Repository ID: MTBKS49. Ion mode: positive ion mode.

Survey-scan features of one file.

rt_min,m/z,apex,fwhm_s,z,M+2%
13.60,796.350,6.9e1,7,-,-
13.60,283.061,5.7e1,16,-,-
13.60,145.955,5.1e1,5,-,-
13.60,818.420,4.9e1,10,-,-
13.61,617.411,1.2e2,25,1,-
13.61,643.258,5.6e1,6,-,-
13.61,524.364,4.6e1,20,-,-
13.61,732.543,4.4e1,8,-,-
13.61,856.530,1.3e2,10,1,-
13.61,717.401,9.4e1,15,-,-
13.61,470.281,8.6e1,8,-,-
13.61,752.509,6.0e1,9,-,-
13.61,669.267,5.7e1,4,-,-
13.61,771.488,5.4e1,7,-,-
13.61,651.413,5.2e1,4,-,-
13.61,877.450,5.1e1,13,1,-
13.61,769.475,4.7e1,9,-,-
13.61,653.273,4.7e1,7,-,-
13.61,245.881,4.3e1,5,-,-
13.62,732.371,8.0e1,18,-,-
13.62,140.986,7.8e1,3,-,-
13.62,751.319,7.0e1,7,-,-
13.62,739.468,6.3e1,5,-,-
13.62,742.461,6.0e1,3,1,-
13.62,622.264,5.5e1,4,-,-
13.62,561.393,5.1e1,21,-,-
13.62,447.262,4.4e1,6,-,-
13.63,606.243,8.7e1,10,-,-
13.63,900.513,6.3e1,5,-,-
13.63,659.443,5.3e1,5,-,-
13.63,802.461,4.7e1,13,-,-
13.63,646.425,4.4e1,9,-,-
13.65,689.276,1.8e2,15,1,-
13.65,613.411,1.0e2,3,-,-
13.65,906.472,6.6e1,5,-,-
13.65,280.258,6.2e1,20,-,-
13.65,443.218,5.4e1,8,-,-
13.65,595.387,5.1e1,4,-,-
13.65,641.438,4.4e1,6,-,-
13.66,687.265,1.1e2,4,-,-
